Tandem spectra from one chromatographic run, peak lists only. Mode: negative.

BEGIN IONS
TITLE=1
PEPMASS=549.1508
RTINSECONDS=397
532.0526 25
531.0612 25
505.1534 25
489.1486 25
486.3120 25
469.1670 50
467.1632 25
462.0864 100
444.0945 75
402.0758 50
372.0532 21
368.0981 21
216.9986 25
191.0146 21
188.0892 21
185.0602 21
154.0278 21
150.0529 21
146.9907 21
141.0079 21
138.9760 21
125.0309 21
116.9264 21
103.0015 21
96.9600 75
78.9152 21
61.9877 50
59.0115 21
END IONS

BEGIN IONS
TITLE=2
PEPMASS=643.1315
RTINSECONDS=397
625.2227 50
583.2104 25
561.1166 25
549.1275 100
518.1894 21
517.2173 21
500.9833 25
498.9095 21
488.1700 21
487.2359 21
321.0379 75
317.8430 21
310.2178 21
308.0879 21
298.1062 21
297.9995 21
221.0938 21
220.9413 21
203.1120 21
175.0277 50
159.0049 21
157.0176 21
145.0108 75
141.0162 50
101.0201 50
96.9655 21
73.0283 21
61.9888 75
END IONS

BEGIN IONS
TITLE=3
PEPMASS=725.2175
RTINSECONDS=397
663.2199 100
643.2612 100
580.2311 100
564.9980 86
563.2324 86
563.1223 86
561.0966 86
530.9802 100
524.1759 100
424.1443 86
421.9621 86
388.1375 86
356.9833 86
353.7461 86
345.0280 86
342.9455 86
339.0400 86
323.0226 86
319.1095 86
303.0643 86
252.9959 86
243.0197 100
242.2601 86
209.1465 86
178.0563 86
125.0230 86
124.0147 86
96.9600 86
END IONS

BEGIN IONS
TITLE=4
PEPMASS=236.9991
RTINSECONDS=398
218.8699 67
176.9684 29
158.9659 33
155.0166 29
149.0235 33
127.0471 29
123.0027 29
120.9694 33
114.9713 33
97.0278 29
85.0290 29
82.9593 29
62.9897 29
61.9910 100
59.0158 33
43.0028 33
END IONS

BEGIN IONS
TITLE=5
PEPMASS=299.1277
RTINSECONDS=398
282.9996 67
223.0267 100
198.0567 33
195.0090 29
193.1199 67
174.9924 29
173.0181 33
172.1099 29
171.0220 29
167.1100 33
154.9413 29
154.0034 29
150.9856 33
149.0904 29
140.0816 29
138.0218 29
137.0362 29
124.0100 29
120.0515 29
102.0510 29
100.0746 29
97.0486 29
95.0146 29
92.0235 29
80.0352 29
78.9614 33
75.0099 33
61.9865 29
END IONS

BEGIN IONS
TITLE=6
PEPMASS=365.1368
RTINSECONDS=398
347.1613 33
329.2071 67
201.0165 33
193.0262 33
185.0506 29
184.1189 29
183.0754 29
180.0533 29
175.0258 29
161.0065 33
157.0229 33
141.0646 29
133.0160 33
131.0428 29
130.0745 29
127.0551 29
119.0328 29
115.0045 33
101.0215 33
92.9750 29
89.0246 100
85.0290 29
72.9887 33
71.0128 67
66.0359 29
59.0180 100
58.0096 29
43.0185 29
END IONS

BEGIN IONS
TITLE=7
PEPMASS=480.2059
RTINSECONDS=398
462.1559 16
436.1581 16
392.2041 32
375.1416 32
331.1631 14
325.1831 14
320.0868 14
319.1070 14
308.1520 14
304.0486 14
299.0046 14
285.9576 14
260.9592 14
256.0832 16
254.0968 16
230.0616 32
182.0482 16
168.0650 16
162.1551 14
160.0592 100
158.0795 14
150.0563 14
149.8532 14
130.0505 16
119.0374 32
101.0286 16
100.0366 32
87.0075 48
END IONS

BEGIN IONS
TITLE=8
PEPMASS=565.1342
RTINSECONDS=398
547.2192 50
529.0422 50
485.1598 50
483.3105 100
483.0418 50
480.1860 50
477.1698 50
409.9164 43
401.1577 43
389.1432 43
379.1534 43
377.1530 43
367.1631 43
362.9664 43
360.0940 43
359.1399 43
355.1165 43
305.0270 50
271.0481 50
253.0495 50
195.0522 50
141.0195 50
123.9740 50
112.9610 50
96.9531 50
72.9935 43
62.9941 43
61.9899 100
END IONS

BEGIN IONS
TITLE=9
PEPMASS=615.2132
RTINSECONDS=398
613.2734 33
597.2010 11
565.0815 11
544.0974 11
535.2177 97
533.5837 11
491.1865 100
490.2277 11
485.1629 11
482.1095 22
477.1391 11
438.1090 11
389.1570 11
375.0000 11
371.1538 11
345.1402 22
327.1246 33
273.1250 22
225.0081 11
145.0616 22
96.9628 11
END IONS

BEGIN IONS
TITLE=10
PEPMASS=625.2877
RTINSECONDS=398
615.1821 100
581.2234 11
554.2437 4
535.2177 7
491.1927 4
482.1033 4
461.1323 4
404.1638 29
391.1167 4
360.1820 18
220.0816 18
183.0754 4
160.0610 15
142.0494 7
119.0359 40
101.0257 11
100.0394 11
89.0246 11
59.0147 4
END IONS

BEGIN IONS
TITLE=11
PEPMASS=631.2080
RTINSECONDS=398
629.1292 6
625.2473 100
623.3372 6
623.1934 6
613.2386 6
601.2568 6
571.1140 12
568.3400 6
551.2041 23
545.8394 5
541.5402 5
539.2339 5
534.9772 5
516.9553 5
510.9976 5
507.2054 6
504.9197 5
502.0187 5
493.1600 5
492.1837 5
485.1320 5
469.0848 5
467.2209 5
466.1129 5
387.1442 6
360.1633 6
343.1068 12
319.1095 6
END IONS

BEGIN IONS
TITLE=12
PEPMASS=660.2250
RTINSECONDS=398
642.1924 15
631.1929 36
616.2386 7
600.1650 7
597.4002 15
580.2379 100
562.2123 15
533.9376 6
520.1459 6
518.0839 6
506.0318 6
394.1407 7
319.7399 6
274.1362 6
262.0887 6
253.0316 6
249.0683 6
208.0120 6
207.0504 7
205.9639 6
203.9942 6
203.0099 7
192.0434 6
183.9664 6
142.0477 6
141.0079 6
124.0022 6
110.0260 6
END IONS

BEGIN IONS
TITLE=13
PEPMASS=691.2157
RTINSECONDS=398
673.1623 100
660.1834 100
631.2741 100
627.1674 100
611.2115 100
580.2346 100
571.0837 86
570.1606 86
563.1757 86
562.2156 86
559.1841 86
554.3528 86
546.9036 86
546.1743 86
354.7300 86
345.0671 86
342.1704 86
321.0479 86
320.8918 86
318.0159 86
307.1488 86
284.9272 86
249.0505 86
238.0917 86
200.0593 86
188.9884 86
132.0308 86
112.9775 100
END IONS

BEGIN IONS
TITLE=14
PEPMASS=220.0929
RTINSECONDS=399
205.1217 86
151.0720 86
138.9793 86
110.0644 86
98.0674 86
93.0292 86
61.9932 100
END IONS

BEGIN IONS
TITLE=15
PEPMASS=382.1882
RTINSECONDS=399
222.1210 29
221.0918 29
217.0007 29
210.9939 33
203.1340 29
202.0159 29
201.0384 29
191.0553 29
188.0757 33
177.0713 33
159.9010 29
154.0627 29
152.0287 29
142.9620 29
124.0100 100
122.9777 29
105.0410 29
101.0243 29
98.0563 29
87.0114 29
84.0431 29
80.9152 29
79.9585 29
78.9564 29
61.9854 29
59.0169 29
58.0054 29
44.0160 33
END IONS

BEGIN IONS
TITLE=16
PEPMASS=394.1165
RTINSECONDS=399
376.0294 33
286.0337 33
236.0750 33
220.0211 33
218.0142 100
174.0789 67
157.0000 33
154.0488 33
145.0514 29
136.9869 29
128.0693 29
124.0116 33
122.9762 33
115.0045 33
113.0193 29
112.0399 29
110.9729 29
110.0231 67
105.0482 29
102.9487 29
102.0368 29
101.0257 33
87.0140 33
85.0251 29
83.0105 29
80.9670 29
73.0259 67
61.9877 29
END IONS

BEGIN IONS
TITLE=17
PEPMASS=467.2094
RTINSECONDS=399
449.3101 18
423.2101 18
338.1944 16
337.1743 16
336.1069 16
328.1370 16
325.1223 16
324.1247 16
322.0963 16
320.1522 16
314.1633 16
307.1242 16
300.9810 16
285.9933 18
279.0935 18
246.0457 18
219.0820 100
193.0262 18
145.0498 37
142.0444 18
127.0408 37
124.0053 18
101.0243 91
87.0048 16
86.0232 37
83.0105 16
75.0306 16
73.0307 18
END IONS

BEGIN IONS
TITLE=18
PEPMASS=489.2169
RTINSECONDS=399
471.1690 100
467.2604 50
427.1538 50
426.3091 100
407.0931 50
383.1150 50
346.8943 50
339.0814 100
313.1429 50
209.0612 50
192.0395 43
182.0634 43
175.0314 43
172.0785 43
166.0453 43
146.0466 43
133.0192 43
129.0268 43
124.0053 43
121.0266 43
117.9284 43
116.9309 50
96.9586 43
88.9822 43
63.9907 43
61.9899 100
60.9904 43
59.0136 50
END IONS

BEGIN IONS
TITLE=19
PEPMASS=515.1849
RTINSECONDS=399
515.1772 2
489.1642 1
455.3145 1
453.3435 2
453.1580 1
426.2975 2
342.0690 1
341.1495 1
193.0359 1
175.0240 3
157.0211 2
131.0331 2
113.0283 2
85.0199 1
62.9830 3
61.9888 100
45.9956 1
END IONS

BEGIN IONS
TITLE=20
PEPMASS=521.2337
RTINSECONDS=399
515.2856 33
503.2096 33
485.2589 33
458.3060 33
449.1731 33
432.1758 29
413.0521 29
399.9539 29
397.1932 29
366.1164 29
362.1877 29
359.1053 33
356.9674 33
327.1348 29
321.1285 33
318.0460 33
300.1235 67
256.1304 100
228.0963 29
223.9953 29
213.1242 29
202.0759 29
199.0310 29
193.0379 67
184.1113 67
119.0206 33
101.0215 33
61.9921 67
END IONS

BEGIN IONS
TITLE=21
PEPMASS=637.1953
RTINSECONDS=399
619.2459 14
593.1247 100
521.1944 14
516.9394 14
471.9624 12
466.1068 12
457.0673 14
418.6690 12
411.2177 12
411.0496 12
379.0549 12
373.9993 14
342.0534 12
338.2151 12
328.9802 12
302.1060 12
301.1200 12
293.1649 14
256.1259 12
247.0917 28
243.0285 14
238.0830 12
216.0515 12
193.0281 12
157.0141 12
98.0312 12
80.9632 12
61.9865 12
END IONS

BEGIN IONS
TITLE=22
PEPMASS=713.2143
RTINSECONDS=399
695.4427 50
653.1683 50
637.2872 50
637.1525 50
611.3643 43
611.1072 43
607.2226 43
593.1384 50
592.9673 43
551.1613 50
408.1400 43
385.1614 43
383.1508 43
380.0980 43
364.0703 43
347.0644 43
321.0379 43
309.1519 100
304.9878 43
261.0954 43
259.9839 43
252.0825 43
232.0931 43
215.9958 43
178.0638 43
173.0033 43
156.9930 43
153.9877 43
END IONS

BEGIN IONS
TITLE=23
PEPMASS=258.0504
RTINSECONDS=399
240.1214 6
214.1061 6
197.9579 6
171.0055 33
170.1576 7
161.9315 6
131.0911 13
130.0922 13
128.0391 6
127.0488 7
126.0560 6
116.9933 6
113.0447 7
110.0629 6
109.9450 6
100.0746 6
96.9669 13
85.0316 6
84.0432 6
83.0515 33
82.0352 6
81.0328 7
78.9564 100
72.0421 6
61.9910 7
42.0006 6
END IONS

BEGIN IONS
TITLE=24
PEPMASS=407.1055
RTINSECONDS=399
371.2325 50
344.2168 100
324.9045 50
271.1615 43
268.1224 43
265.0615 43
257.1503 43
250.9326 100
250.1585 43
224.9892 50
161.0083 50
155.0831 43
146.9448 43
139.0407 43
136.8307 43
133.0063 43
128.0407 43
120.0069 43
119.0344 43
115.0030 43
113.0268 50
106.9814 43
89.0312 43
88.0118 43
87.0154 50
80.9620 100
61.9877 100
59.0137 100
END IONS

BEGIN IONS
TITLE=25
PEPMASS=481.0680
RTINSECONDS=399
463.0749 40
444.8413 20
437.1978 20
407.0847 20
389.0047 40
338.9754 20
323.1490 17
323.0302 17
316.9368 20
312.0845 20
307.1071 20
279.1030 20
245.0549 20
219.0842 100
194.9326 20
192.9930 40
183.0622 20
177.0732 20
171.0037 80
152.9919 40
145.0498 40
134.0326 20
127.0377 40
119.0344 20
101.0215 40
100.0352 20
78.9602 20
73.0223 20
END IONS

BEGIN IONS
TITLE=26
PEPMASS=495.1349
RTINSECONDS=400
481.0457 75
435.1521 25
421.0563 25
403.0515 50
389.0047 25
333.1250 25
321.0481 50
253.0071 21
250.0496 21
245.0417 21
244.0879 21
229.0652 21
225.1494 21
219.0863 25
201.0166 21
183.0128 21
162.9812 21
152.9988 100
139.0009 21
128.0280 21
124.0069 50
119.0191 21
113.0238 21
100.0381 25
88.9862 21
78.9639 25
71.0105 21
61.9910 25
END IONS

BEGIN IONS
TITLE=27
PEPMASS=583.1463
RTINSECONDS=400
581.3049 50
559.1810 100
547.1832 50
523.1663 50
523.0378 50
478.1958 43
477.2590 43
472.2527 43
462.9811 50
456.3257 43
454.9518 50
450.0255 43
446.2057 50
441.0732 43
439.0038 50
422.8749 43
406.0108 43
402.6877 43
402.1915 43
397.1122 43
384.1942 43
325.1782 50
271.1129 43
244.9779 43
235.0808 43
234.0627 43
179.0535 50
61.9877 43
END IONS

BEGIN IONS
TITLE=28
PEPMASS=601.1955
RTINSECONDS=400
599.2394 50
583.2276 50
583.1122 100
566.2215 50
539.1819 50
521.2234 100
511.1281 50
491.1805 43
475.1277 43
466.1433 43
455.1677 43
449.2298 43
445.9535 43
440.9876 43
433.0850 43
432.0649 43
426.0829 43
425.1552 100
284.8941 43
277.0829 43
275.1098 43
252.0513 43
246.0590 43
235.9672 43
226.1352 43
194.9365 43
187.0941 43
61.9877 50
END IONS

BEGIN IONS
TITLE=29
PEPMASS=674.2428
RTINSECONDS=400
656.1638 50
630.3249 50
630.2050 50
611.3541 50
601.1640 50
594.2549 100
557.1525 100
545.0125 50
531.9977 43
530.3199 43
524.0185 43
284.1332 43
271.1407 43
246.0127 43
244.1318 43
243.0176 43
231.0688 43
227.0936 43
225.0250 43
203.9641 43
188.0488 43
163.0188 43
145.0143 43
141.0146 50
124.0006 43
88.9862 43
88.0382 43
61.9888 100
END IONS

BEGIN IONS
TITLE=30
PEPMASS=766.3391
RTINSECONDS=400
763.9167 3
748.2863 31
674.2057 7
660.2739 3
577.2293 100
450.1626 23
247.0918 68
202.0719 3
173.0533 17
170.0421 17
142.0511 6
101.0371 4
87.0114 3
END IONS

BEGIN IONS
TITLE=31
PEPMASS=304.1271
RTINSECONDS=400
242.0746 33
227.8822 33
226.1883 33
225.9221 33
224.1828 33
224.0334 67
223.8105 33
223.1572 33
198.0887 33
167.0466 33
159.0033 29
146.9074 29
146.0570 29
143.0395 29
141.0614 29
128.0329 29
125.0719 29
124.0117 33
115.0860 29
113.0224 29
111.0101 29
108.0320 29
105.9954 29
100.0789 29
87.0495 29
74.0334 29
61.9911 100
42.0070 29
END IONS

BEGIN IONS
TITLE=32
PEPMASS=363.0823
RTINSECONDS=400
327.2293 33
301.0741 33
278.0923 100
154.9625 29
147.0284 29
146.0553 29
138.0484 29
137.1121 29
134.0327 29
128.0376 29
126.1650 29
125.0216 29
119.0192 29
117.0801 29
115.0363 29
114.0586 29
110.0247 29
101.0245 33
100.0058 29
99.0049 29
85.0304 67
84.0497 29
83.0542 29
80.9684 29
74.0274 29
72.9912 29
61.9900 100
59.0148 29
END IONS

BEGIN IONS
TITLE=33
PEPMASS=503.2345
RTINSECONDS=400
485.1976 25
473.2523 25
459.2126 25
440.2565 50
415.1631 25
374.0949 21
373.3505 21
373.1985 25
371.1164 25
363.1007 21
361.0097 21
345.2138 21
343.1359 21
340.1618 21
339.1258 21
329.1794 25
302.0576 25
269.1131 25
179.0518 25
107.0309 21
101.0231 21
100.0452 21
94.0310 21
89.0207 21
83.0503 21
74.9613 21
71.0141 21
61.9911 100
END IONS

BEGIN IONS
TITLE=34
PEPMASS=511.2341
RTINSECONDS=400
503.1693 7
493.2231 7
451.3296 100
440.3125 13
421.1028 7
396.1778 7
382.1726 7
347.0832 6
343.0526 6
342.0409 6
339.1181 6
337.1825 6
333.1177 6
329.1030 6
328.0509 6
307.1443 6
267.1066 7
264.9634 7
203.0422 6
199.9940 6
194.0802 6
188.0528 6
185.0623 7
158.0444 7
128.0376 7
62.9920 7
61.9866 6
59.0148 13
END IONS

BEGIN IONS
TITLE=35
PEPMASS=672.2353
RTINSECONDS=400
655.1856 50
654.3298 50
628.1857 50
601.1542 50
592.2462 100
548.2164 50
526.1862 43
522.1066 43
511.2048 43
508.2858 43
507.9595 43
499.0734 43
493.1731 43
492.9141 43
492.0815 43
451.3236 50
310.0326 50
308.9597 43
306.0739 43
301.9575 43
281.1024 43
262.0594 43
248.0782 43
236.0797 43
230.0619 43
208.0650 43
87.0036 43
61.9877 100
END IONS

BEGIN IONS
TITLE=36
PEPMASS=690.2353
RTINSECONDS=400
672.2083 100
630.0609 33
628.2808 33
570.1614 29
568.0091 29
563.3765 29
558.1818 29
543.0005 29
534.0129 29
404.2377 29
403.1394 29
381.1870 29
350.1321 29
343.0370 33
340.1747 29
338.0450 29
322.0286 29
288.1318 29
281.0270 29
272.0187 29
203.0742 29
197.0122 29
181.1054 29
175.0279 29
173.0054 29
141.0197 29
132.0277 29
95.0147 29
END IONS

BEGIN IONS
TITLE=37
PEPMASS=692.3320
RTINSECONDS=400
525.9960 9
525.1069 9
521.2304 9
516.9944 9
512.1012 9
506.6713 9
505.2046 100
495.1318 9
485.6899 9
474.3137 9
387.1586 10
370.9973 10
361.1272 10
321.0584 10
319.0999 10
271.0924 9
268.0260 9
267.0285 9
265.1396 10
217.0155 9
197.0516 9
170.9837 9
144.0396 9
124.0055 9
113.0254 9
108.0481 9
83.0452 9
61.9888 9
END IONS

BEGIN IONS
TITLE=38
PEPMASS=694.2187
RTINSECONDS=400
692.2195 50
650.2167 50
574.0538 50
563.0630 43
560.2854 43
558.0689 43
555.4891 43
552.0795 43
551.6932 43
532.1700 43
529.9678 100
506.2127 50
505.2267 50
387.1309 50
373.0139 50
352.1572 43
351.1031 43
326.1092 43
308.1673 43
300.0362 43
289.0198 43
274.9679 43
269.9852 43
265.0504 43
243.0266 43
182.9958 50
175.0298 43
154.9608 43
END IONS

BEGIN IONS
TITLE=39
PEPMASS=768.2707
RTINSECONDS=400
765.9580 17
750.3065 34
708.0823 17
694.3027 17
645.1560 14
629.2534 14
627.6857 14
610.2260 14
609.9552 14
608.4083 14
603.0612 14
579.2270 100
578.2365 17
577.1995 17
452.1779 17
451.1833 17
450.1481 17
249.1041 17
248.1026 17
247.1008 17
182.0238 14
176.0296 14
173.0609 34
172.0493 14
170.0459 17
143.0563 14
124.0070 14
61.9900 14
END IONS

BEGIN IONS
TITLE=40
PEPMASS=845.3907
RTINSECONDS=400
801.2422 50
768.3128 100
750.2142 50
646.1130 43
628.1434 43
624.2576 43
612.1785 43
589.9571 43
559.1583 43
526.2733 43
448.1081 43
446.9576 43
446.0222 43
411.1185 43
399.9798 43
348.0159 43
341.1033 43
321.0484 43
301.1351 43
286.0578 43
260.1406 43
247.1008 43
223.0123 43
179.0762 43
157.0090 43
154.0559 43
122.9748 43
78.9540 43
END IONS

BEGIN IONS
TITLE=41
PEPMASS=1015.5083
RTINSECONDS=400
975.8145 100
975.2791 50
925.1459 43
924.4792 43
924.2143 43
898.3205 43
896.1232 43
895.0298 43
893.3867 43
890.9647 43
881.5809 43
877.5464 50
874.2358 43
845.3633 50
809.2617 43
808.5383 43
718.0604 43
684.2709 43
584.1788 43
579.4333 43
544.1800 43
390.0674 43
365.1226 43
344.0529 43
342.0279 50
290.0337 43
284.1311 43
169.0176 43
END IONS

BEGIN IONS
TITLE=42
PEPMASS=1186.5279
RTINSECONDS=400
1108.1526 86
1085.7791 86
1062.1630 86
1033.6542 86
1028.0908 86
1023.4864 86
1016.4939 86
1016.3146 86
1015.4412 100
1015.2890 86
1013.5524 86
1010.2667 86
1006.0322 86
999.1841 86
961.2161 86
955.3911 86
890.2979 86
871.1431 86
836.3535 86
792.9026 86
707.2449 86
627.8336 86
606.5898 86
599.2985 86
590.3497 86
266.0878 86
229.0867 86
87.0063 86
END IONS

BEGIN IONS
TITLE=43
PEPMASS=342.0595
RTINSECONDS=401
324.1833 100
306.1870 67
279.0821 33
210.9799 33
193.0010 29
183.1460 33
182.9882 29
181.1035 29
177.0379 33
167.0012 33
162.0354 33
146.0451 67
136.9904 33
128.0313 33
126.0151 33
113.0269 33
111.0086 33
98.0230 100
96.9629 29
94.9928 33
89.0247 29
87.0141 33
85.0330 33
83.0209 29
81.0190 33
71.0118 29
61.9900 67
60.0198 29
END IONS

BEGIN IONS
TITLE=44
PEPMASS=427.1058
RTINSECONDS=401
294.0226 29
288.0388 29
286.2433 29
274.8863 29
273.1904 29
271.9909 29
270.0891 29
262.1118 29
260.0341 29
258.1385 29
256.0273 29
250.0587 29
248.1468 29
248.0428 29
246.9374 29
232.9699 33
228.0393 33
227.0366 33
207.0769 33
200.0456 67
183.0471 33
181.0279 100
128.0376 67
115.0031 33
113.0269 67
111.0042 33
87.0089 33
85.0226 33
END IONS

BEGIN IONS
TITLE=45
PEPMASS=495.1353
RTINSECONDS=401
451.1893 13
405.0887 13
403.0717 38
336.9529 11
335.9527 11
334.8975 11
333.1254 13
331.0433 11
321.0559 13
313.0289 13
309.0708 11
301.0863 13
232.0892 13
200.0417 13
157.0161 11
155.0010 11
152.9973 100
152.0358 11
146.0468 11
144.0261 11
124.9965 11
124.0086 38
115.0785 11
103.0088 11
100.0410 11
83.0529 11
78.9565 11
60.9971 13
END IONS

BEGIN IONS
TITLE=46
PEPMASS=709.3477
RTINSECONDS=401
707.0767 33
691.2437 33
691.0775 33
687.1891 33
665.2817 67
649.1457 33
550.8948 29
549.1381 29
548.9208 29
547.1837 29
545.2722 33
505.1888 33
501.2105 33
393.1515 100
388.0384 33
325.1836 67
231.1267 29
202.0701 67
172.0566 29
170.0496 29
146.0197 29
141.0164 29
133.0097 29
124.0039 29
118.0537 29
110.0217 29
98.0717 29
87.0089 33
END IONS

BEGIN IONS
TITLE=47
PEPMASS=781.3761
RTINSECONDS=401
721.2196 33
709.3056 100
665.3034 67
608.2038 29
604.2247 29
601.2542 29
601.0440 29
598.2291 29
594.2418 100
582.4648 29
577.0341 29
548.2131 29
545.2197 33
449.1588 33
417.1555 33
328.9169 33
266.1978 29
248.0760 33
230.0661 29
216.0477 29
202.0821 33
157.0196 29
140.0385 29
129.0190 29
124.0102 29
117.0162 29
88.9836 29
61.9877 29
END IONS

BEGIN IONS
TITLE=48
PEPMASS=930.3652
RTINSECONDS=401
784.0673 43
781.3428 100
779.4819 43
777.7918 43
773.4515 43
766.0708 43
750.0371 43
727.2631 43
724.0189 43
721.1026 43
688.9881 43
688.0625 43
686.0918 43
684.1864 43
669.1257 43
628.1998 43
618.2819 43
594.2554 43
470.2946 43
377.1589 43
335.1007 43
326.1777 43
321.0862 43
311.0802 43
248.0760 43
230.0875 43
229.0867 43
224.0776 43
END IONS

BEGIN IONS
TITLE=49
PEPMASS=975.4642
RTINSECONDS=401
972.2971 20
957.3859 40
930.2823 20
886.2101 17
885.1520 17
881.2012 17
877.3008 17
871.3007 17
844.1503 17
843.2278 17
812.3069 20
742.3136 100
724.2079 17
710.3352 17
706.2922 17
700.3143 17
696.1850 17
692.3008 17
683.2714 17
651.0806 17
569.2591 17
461.2325 17
351.0531 17
273.1161 17
246.1188 17
154.9975 17
116.0907 17
114.0511 17
END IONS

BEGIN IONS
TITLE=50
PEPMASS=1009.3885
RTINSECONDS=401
1009.3289 100
END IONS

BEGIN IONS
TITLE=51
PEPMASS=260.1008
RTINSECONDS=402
241.9081 43
224.1320 43
200.0910 43
185.0544 43
157.1285 43
155.0918 43
152.1101 43
146.0398 43
145.0700 43
137.0675 43
131.0444 43
130.0617 50
128.0358 50
126.0669 43
124.0131 43
116.0694 43
113.0372 100
98.0214 43
96.0103 43
88.0421 50
87.0061 43
86.0623 43
85.0536 43
83.0169 43
73.0307 43
61.9865 43
41.9969 43
END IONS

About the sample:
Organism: Haliotis discus hannai
Instrument: ABI Sciex 5600 TripleTOF
Preparation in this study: Hepatopancreas of three pooled abalones ground in liquid nitrogen, extracted with methanol:acetonitrile:water 2:2:1, dried and reconstituted; HILIC UHPLC (BEH Amide) on TripleTOF 6600, positive and negative mode.
Study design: Juvenile Pacific abalone were acclimated at 10 °C or 30 °C for 62 days, then exposed to acute 31 °C heat stress. Hepatopancreas metabolomes were compared before and after heat exposure to study metabolic adaptation to heat.
Run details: material: hepatopancreas; treatment: 31 °C acute heat for 3 hours; acclimation: 30 °C for 62 days; method: negative ion mode, HILIC
Study: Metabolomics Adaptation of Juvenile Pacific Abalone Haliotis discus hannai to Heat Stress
